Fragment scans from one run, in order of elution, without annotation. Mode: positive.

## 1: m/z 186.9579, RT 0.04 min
main peaks: 97.9695,98.9569,100.9330,100.9554,101.9649,105.9349,116.9496,117.9382,118.9667,119.9691,126.9540,126.9688,128.9632,130.9495,133.9038,133.9736,134.9444,143.9599,145.9311,146.0025,146.9322,148.9462,153.9598,159.9707,162.9052,163.9406,174.9163,181.9507

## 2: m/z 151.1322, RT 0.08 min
main peaks: 134.0962,135.1037,151.1314 | other peaks: 91.0549,106.0012,106.0668,108.9889,110.9780,117.0573,120.0781,121.0833,122.0928,128.9869,130.9654,132.0009,133.0094,134.9421,136.1072,136.9795,148.1179,148.9777,149.0967

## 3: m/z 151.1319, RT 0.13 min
main peaks: 120.0801,134.0967,135.1040,136.1069,151.1313 | other peaks: 93.0693,106.0637,110.0088,118.0698,119.0336,121.0825,132.0024,132.9427,137.1122

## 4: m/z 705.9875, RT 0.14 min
main peaks: 602.0141,644.0050,645.0081,705.9843 | other peaks: 268.9586,292.9713,331.9008,411.0493,412.9640,434.8551,477.9939,507.9402,513.9682,542.0023,562.0237,582.0311,584.7679,587.8568,602.9932,613.7481,616.1663,630.7457,631.0306,645.1264,646.0568,647.0132,700.3939,704.2070

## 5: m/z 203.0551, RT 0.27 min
main peaks: 147.0315,156.0366,203.0519 | other peaks: 98.9767,103.0510,105.0179,109.0347,110.0136,110.9801,117.0185,119.0162,121.0637,124.0290,126.0228,128.9507,131.0020,132.0014,132.9039,136.9353,144.9918,146.0169,155.0252,158.0284,164.9832,165.0437,173.0372,186.9530,191.0214

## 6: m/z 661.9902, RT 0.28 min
main peaks: 336.9563,365.1001,659.9839 | other peaks: 218.0190,236.9155,285.8552,301.9540,302.9681,306.8603,329.2489,359.1111,361.0106,362.9378,375.8427,396.9300,397.9060,415.0013,424.9320,444.9484,457.8570,495.9160,526.5151,534.9510,564.6927,592.8622,613.2904,654.2936,661.9862

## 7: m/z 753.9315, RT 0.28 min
main peaks: 132.9050,136.0630,622.0312 | other peaks: 135.0068,137.0448,171.0295,196.0155,202.9893,215.0699,340.8949,345.9179,353.8843,365.1021,384.1134,399.8098,436.9664,450.9337,508.9101,524.9910,529.0075,576.9791,593.8124,603.8935,623.0628,637.9643,652.1979,660.8820,678.8010

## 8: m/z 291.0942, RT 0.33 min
main peaks: 131.0017,133.0483,155.0527,159.0282,197.0420,236.9000,289.2499 | other peaks: 98.9746,136.0330,146.0312,156.0306,156.0527,159.0029,161.0235,170.9955,177.0057,178.9078,179.0063,185.0394,193.9450,210.9742,219.0249,244.0287,244.9498,245.0533,250.9634,271.2481,278.9123

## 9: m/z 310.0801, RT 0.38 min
main peaks: 159.0280,174.0389 | other peaks: 100.9884,107.9793,117.0700,151.9803,152.0563,155.0576,160.0259,175.0018,175.0503,176.0629,179.0169,181.0653,182.9526,194.9940,196.1853,202.0176,211.0105,228.9967,231.0189,238.9966,239.0453,245.9817,250.1033,255.9630,280.9733,284.9101

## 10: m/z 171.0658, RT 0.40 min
main peaks: 134.0599,150.9817,152.0712,171.0664 | other peaks: 94.0683,103.1074,103.9214,106.0634,110.0322,111.0533,113.0335,123.0024,125.0660,127.0390,130.9834,132.9518,135.0613,142.0448,146.9971,148.9799,151.0860,151.9827,152.9509,153.0163,153.0718,154.9040,157.0140,159.0254

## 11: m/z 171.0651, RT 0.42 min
main peaks: 124.0753,132.0081,134.0602,152.0696,153.0724,171.0658 | other peaks: 94.0673,98.9766,109.0989,112.0328,115.0397,123.0595,123.1195,128.9912,129.0342,133.0528,134.1501,134.9488,135.0043,137.0422,137.9663,150.0555,150.9812,152.9632,155.0749,156.9791,160.1002,169.0284

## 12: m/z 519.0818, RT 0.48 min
main peaks: 156.9810,168.9890,174.9900,192.9991,269.0121,275.0013,344.0432,401.0494,403.0518 | other peaks: 140.9796,160.9889,185.0961,187.0044,196.9944,211.0001,215.0666,231.0339,241.0054,270.0136,279.0051,284.9838,287.0223,301.0062,319.0405,382.1221,402.0492,408.8891,462.9334

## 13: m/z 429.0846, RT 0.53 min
main peaks: 156.9807,174.9897,193.0074,256.0235,275.0052,293.0159,329.0628 | other peaks: 138.9718,160.0158,161.9982,184.9960,211.0403,214.2241,229.0514,230.0496,234.0857,247.9396,255.0628,256.9925,275.0404,276.0745,277.2144,294.0134,305.0567,311.0536,330.0145,331.0529,348.0565

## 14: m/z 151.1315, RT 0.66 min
main peaks: 134.0958,135.1043,151.1297 | other peaks: 93.0702,94.0635,107.0734,109.0200,110.0635,115.0461,116.9301,117.0679,118.0627,120.0803,122.0553,130.9721,132.0031,133.9451,135.0691,136.0260,136.1059,137.0213,137.1075,139.0602,146.9947,148.0677,148.1116

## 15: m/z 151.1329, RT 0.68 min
main peaks: 132.0034,134.0954,135.1040,136.1050,151.1305 | other peaks: 104.0067,104.0574,107.0723,110.0030,110.0364,115.0504,117.0550,118.0065,118.0259,118.9683,120.0802,121.0820,122.0971,129.0275,130.9994,133.0850,136.9934,137.8472,138.0927,138.1207,140.0830,148.1092,149.0213

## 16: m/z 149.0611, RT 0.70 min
main peaks: 120.0799,134.0963,135.1039,136.1082 | other peaks: 93.0702,98.9608,98.9766,103.0543,104.0554,105.0545,105.0729,106.0011,107.0466,110.0060,115.0483,118.0689,121.0613,122.0905,126.9628,128.9845,132.0040,132.0859,134.9373,137.1005,145.8893,147.0526,149.0577

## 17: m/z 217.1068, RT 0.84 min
main peaks: 174.9907,200.0790,215.1104,217.1049 | other peaks: 112.0791,127.0865,132.9977,142.0306,153.1331,155.0402,156.9816,157.0689,165.0366,170.1662,170.9954,171.1854,172.0987,172.1398,173.0104,175.9889,177.0095,182.9095,191.9987,192.9982,197.0945,202.0600,207.0782,215.1309

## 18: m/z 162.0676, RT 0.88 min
main peaks: 120.0552,162.0653 | other peaks: 96.0445,98.9964,109.9925,111.0596,118.0540,118.0832,118.9205,121.0240,121.0591,121.0766,122.0179,128.9618,133.0755,134.0993,142.9761,143.0665,143.1499,146.0840,147.1057

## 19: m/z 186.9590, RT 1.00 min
main peaks: 98.9330,98.9627,116.9451,134.0809,139.0451,145.9261,147.0018,170.0631 | other peaks: 99.0696,100.9884,101.9506,111.0511,117.9352,118.9422,118.9682,126.0226,127.9670,128.9854,129.9490,138.0411,143.9796,145.9877,155.0798,157.0638,164.0741,167.1165,174.0195,174.0694

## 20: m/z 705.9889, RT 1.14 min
main peaks: 602.0172,644.0097,645.0143,705.9815 | other peaks: 220.1098,285.9622,318.9515,355.2251,377.9940,417.0869,455.9842,465.5060,497.9202,505.9726,518.0001,529.4589,540.2842,582.0242,602.0704,604.0242,617.9405,619.9655,622.0208,638.6975,640.9825,646.0034,663.4668,663.9823

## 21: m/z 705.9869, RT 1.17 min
main peaks: 602.0155,644.0095,645.0070,705.9830 | other peaks: 99.9929,372.8847,415.0491,417.9002,427.9600,438.3228,459.0748,475.1609,476.9760,477.9936,492.9325,511.8765,520.4763,523.2996,538.0108,566.8029,594.8883,603.4914,622.0436,657.9933,660.2925,685.9844,690.9974,691.0497

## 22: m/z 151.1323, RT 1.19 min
main peaks: 134.0962,135.1041,136.1079,151.1287 | other peaks: 97.9930,103.0549,107.0507,111.0428,113.0017,118.0670,120.0821,121.0810,121.9388,122.0948,125.0237,128.0189,132.0002,132.9450,134.9373,135.0118,136.8303,137.1214,139.0930,144.0920,148.0752,149.0309

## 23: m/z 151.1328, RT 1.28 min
main peaks: 120.0807,134.0955,135.1035,151.1304 | other peaks: 91.0518,93.0682,105.0525,106.0626,107.0466,107.0857,109.0865,110.9694,116.9301,118.0670,118.9856,121.0810,122.0553,122.0948,123.0997,124.0510,128.0189,130.9652,132.0029,133.0023,134.9350,136.1061,146.0311,148.1140

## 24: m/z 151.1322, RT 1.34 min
main peaks: 134.0963,135.1035,151.1307 | other peaks: 96.0718,106.0626,108.0772,110.0072,110.9757,116.9301,117.0550,118.0648,119.0139,119.0725,120.0744,121.0876,122.0157,122.0949,124.0333,132.0019,133.0046,133.0276,134.8518,135.0275,136.1075,138.0435,138.0926,139.0590,145.0012

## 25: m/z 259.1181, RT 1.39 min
main peaks: 93.0702,100.9865,114.0939,130.0631,135.0390,139.0062,150.0555,158.0782,168.9276,173.0104,178.9743,179.0063,182.0814,185.0733,185.1341,185.9093,200.0931,203.1564,205.9372,210.0414,212.1174,219.1073,224.9461,234.1450,237.2247,243.1682,249.0784,257.0818

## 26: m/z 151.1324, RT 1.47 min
main peaks: 132.0013,134.0962,135.1032 | other peaks: 96.0777,104.0067,107.0734,110.0112,120.0518,120.0791,121.0854,122.0965,123.0975,126.9987,132.9611,134.9489,136.1048,137.1075,146.9899,148.1091,149.0262,151.1292

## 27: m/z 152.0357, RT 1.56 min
main peaks: 134.0950,135.1045,136.1053,150.1291 | other peaks: 94.0712,104.0472,105.0565,107.0754,108.0558,110.9761,111.0114,117.0676,118.0627,119.0725,120.0818,121.0766,128.0211,130.0353,130.9994,132.0009,134.0257,134.9396,137.0282,137.1145,150.0117,150.1043

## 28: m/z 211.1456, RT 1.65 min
main peaks: 98.0610,109.9946,142.9619,144.0347,186.9637,194.0019,198.1386,211.1467 | other peaks: 96.9380,101.9507,112.0412,113.0737,127.0031,136.9374,143.9965,146.9971,150.9589,154.0740,156.1375,171.9936,173.0078,174.9912,185.0745,187.9828,188.0210,193.0148,195.1441,209.1195

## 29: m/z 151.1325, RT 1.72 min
main peaks: 121.0283,134.0968,135.1045,151.1319 | other peaks: 91.0537,104.0473,110.0093,110.9758,111.0135,112.9553,118.9336,120.0802,121.0833,122.0939,129.0252,132.0082,132.0813,136.1069

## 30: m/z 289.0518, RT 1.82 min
main peaks: 191.0339,201.9989,206.0493,234.0261,243.0415,261.0551,279.0659 | other peaks: 111.0099,131.0882,133.1034,182.9660,188.0537,208.0531,209.0763,228.1242,244.0037,246.0317,247.0598,258.0368,262.0548,263.0609,269.0369,269.0630,271.0515,273.1919,280.0654,287.1956,287.2360

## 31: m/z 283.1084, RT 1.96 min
main peaks: 179.1208,223.1062,229.0908,283.1092 | other peaks: 136.9351,137.9664,144.0562,149.1330,150.0117,162.9799,165.8994,169.1346,194.9412,195.0163,212.9414,215.1981,220.1218,236.8754,237.1151,244.0535,247.2412,251.1045,253.0801,262.9286,265.1048,265.2462,267.0884,271.1006

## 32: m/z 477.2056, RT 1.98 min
main peaks: 271.0973,281.0797,283.1045,299.0907,317.1015,477.2020 | other peaks: 190.9963,216.0778,219.1103,235.0768,236.0737,253.0838,265.1027,273.0901,280.2467,282.0859,284.1104,289.1058,290.1102,300.0941,301.1166,318.1076,319.1086,331.1232,346.6694,455.5387,456.5460,461.2222

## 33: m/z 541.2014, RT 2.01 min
main peaks: 283.1055,299.0697,317.0796,335.0914,345.0751,363.0860 | other peaks: 197.1275,248.0995,257.1051,284.1078,300.0711,318.0855,336.0928,342.0489,346.0796,346.1607,346.6608,348.1569,364.0867

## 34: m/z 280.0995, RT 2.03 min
main peaks: 107.0487,136.0761,155.0805,211.0439,219.1057,223.0032,241.0564,261.1210,262.1185,270.1055,280.0975 | other peaks: 124.0067,126.0719,141.9785,147.0455,149.0383,149.9971,165.9815,184.0229,195.9095,202.0489,205.0700,220.1144,237.1133,238.0378,241.0255,249.1256,271.0966

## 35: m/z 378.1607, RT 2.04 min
main peaks: 280.0963,299.0699,317.0793 | other peaks: 107.0538,136.0762,143.9966,147.0382,154.0705,155.0807,180.0196,188.1112,197.1252,209.0045,219.1123,254.0056,261.1223,279.9004,281.0920,282.0901,285.0581,297.0506,315.0576,318.0907,321.0845,331.1183,335.0870,362.0752,369.0291

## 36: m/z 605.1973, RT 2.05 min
main peaks: 280.0973,299.0680,317.0800,335.0899,336.0962,345.0750,363.0861,364.0882,559.1876 | other peaks: 107.0467,155.0875,212.0654,230.0129,261.1226,281.0965,300.0715,318.0834,343.0624,346.0741,365.0905,378.1594,378.6613,410.1543,410.6593,411.1508,560.1821,561.1957,605.1915

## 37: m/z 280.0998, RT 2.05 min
main peaks: 261.1208,280.0967 | other peaks: 91.0572,107.0519,129.0298,136.0743,139.0509,153.0323,154.0736,155.0840,162.0261,165.0342,168.9167,177.0520,179.0383,182.0145,182.0816,198.0043,211.0350,217.1382,219.1112,221.0117,223.0027,233.0563,243.1178,249.0660,258.1244,262.1176

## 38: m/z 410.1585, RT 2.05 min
main peaks: 155.0815,280.0964,281.1000,335.0894 | other peaks: 107.0508,136.0727,137.0796,181.0652,192.0347,193.0163,199.0699,212.0683,219.1192,222.0336,227.0705,245.0558,261.1241,262.1235,282.0971,299.0687,300.0758,317.0816,323.2230,337.0963,365.0639,369.0559,376.0431,389.3040

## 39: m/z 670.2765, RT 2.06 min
main peaks: 280.0968,410.1529,410.6530 | other peaks: 211.0639,261.1187,281.0998,282.1022,299.0817,300.0928,301.1158,317.0824,318.0357,335.0934,337.0949,368.0549,411.1565,412.6529,413.0561,413.2639,414.2878,476.6942,477.1972,490.2239,540.2084,540.7150,541.2164,544.7072,583.2224

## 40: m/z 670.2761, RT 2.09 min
main peaks: 280.0962,410.1526,410.6555 | other peaks: 197.1315,247.1005,255.0056,261.1197,281.1036,299.0740,317.1171,323.0453,335.0916,411.1556,412.1459,413.1610,413.2682,413.6641,414.1454,431.0716,467.0708,517.1722,540.2007,540.7127,541.2012,559.1962,622.0259,622.7344,630.1412

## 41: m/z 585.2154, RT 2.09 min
main peaks: 107.0487,136.0795,299.0721,313.1039,317.0766,323.2027,324.1003,325.0990,326.0996,328.1553,335.0934,341.1072,343.1028,344.0398,456.1846,495.1536,565.2048,565.5013,566.1944,583.2112,585.2092 | other peaks: 147.0068,177.0043,277.0873,305.0890,361.1123,411.1398,477.1643

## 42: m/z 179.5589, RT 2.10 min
main peaks: 107.0469,144.9966,168.0473,177.0539 | other peaks: 109.0803,112.9870,128.0392,128.9709,131.0199,132.0034,135.1015,136.0493,137.0539,137.1355,139.9643,140.9606,144.0299,145.0432,146.0288,146.0545,148.0559,154.0531,155.0676,158.0232,159.0433,169.0518,170.0417,174.0670

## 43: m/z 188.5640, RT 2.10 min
main peaks: 107.0487,141.0031,146.0538,150.0380,159.0423,163.0141,165.0188,168.0478,177.0537 | other peaks: 97.0752,106.0687,108.0538,119.0477,123.9690,132.9496,136.0423,137.0726,139.0931,144.1040,145.0350,145.9288,147.0253,151.0127,166.0738,167.0370,173.0471,174.0670,186.0559

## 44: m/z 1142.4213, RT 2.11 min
main peaks: 283.1055,362.0655,363.0648,380.0750,381.0721,622.1798,623.1793,624.1846,648.1478,882.2892,883.3226 | other peaks: 132.9863,224.1022,319.0585,382.0850,486.5381,540.1969,545.0599,551.5795,559.1725,566.6423,626.2505,666.1512,793.0503,877.2039,884.3091,886.9683,917.1945

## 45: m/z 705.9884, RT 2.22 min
main peaks: 602.0148,644.0077,645.0100 | other peaks: 175.0320,197.1315,297.1008,316.9434,363.0133,416.9248,455.9933,459.9712,467.2042,471.3558,473.9648,488.3836,504.0680,535.3511,567.9601,572.5510,582.0271,603.0129,605.0183,622.0294,644.0858,674.9482,688.9385,690.0150,703.9696

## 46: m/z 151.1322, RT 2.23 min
main peaks: 134.0968,135.1046,136.1086,151.1290 | other peaks: 92.0611,106.0011,107.0734,108.0807,110.0051,118.0670,120.0802,121.0811,122.0993,128.0167,129.9832,130.0218,132.0015,132.0791,133.0965,135.1385,137.0446

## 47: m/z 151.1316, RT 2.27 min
main peaks: 120.0811,132.0035,134.0967,135.1039,136.1077,151.1313 | other peaks: 84.9551,109.0761,117.0227,117.0723,134.8587,134.9558,142.9999,143.0594,145.8556,146.9872,148.1115

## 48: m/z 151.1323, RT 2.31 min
main peaks: 134.0951,135.1032,136.1078,151.1302 | other peaks: 93.0548,107.0733,108.0827,108.9867,110.0094,110.9778,114.9735,115.9551,120.0854,122.0926,132.0022,134.9442,135.0829,137.1168

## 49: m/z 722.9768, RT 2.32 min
main peaks: 425.4935,644.0021,644.7673 | other peaks: 185.0609,270.9498,297.0388,337.0983,341.2472,383.1577,383.8983,435.5358,479.0865,498.1692,569.0179,602.0306,603.0956,604.4893,617.9656,622.0359,644.9993,677.1417,679.1837,705.9854,706.1357,716.5657,720.9461,721.4485,722.9727

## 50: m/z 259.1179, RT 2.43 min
main peaks: 100.9704,120.0823,132.0790,151.0372,159.1259,170.0884,172.9685,178.1207,187.9200,191.1806,202.1874,205.1067,208.1192,209.0303,211.0811,215.2010,216.0543,216.9767,217.0383,217.8630,219.1135,225.1222,229.1021,231.0703,235.0503,240.0007,241.0995,257.2473

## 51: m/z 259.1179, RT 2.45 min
main peaks: 259.1144 | other peaks: 100.0387,107.0528,129.0998,145.1211,150.9809,177.0096,180.0997,184.0390,185.1281,187.0644,198.9799,200.9245,204.1988,211.0638,215.0376,219.1103,223.0845,227.0194,227.1124,228.0941,229.1534,235.9116,238.9444,241.1027,250.9413,252.0049,257.2465

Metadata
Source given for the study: mixed oral bacterial isolates
MS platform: maXis
Material: biofilm extract
Study: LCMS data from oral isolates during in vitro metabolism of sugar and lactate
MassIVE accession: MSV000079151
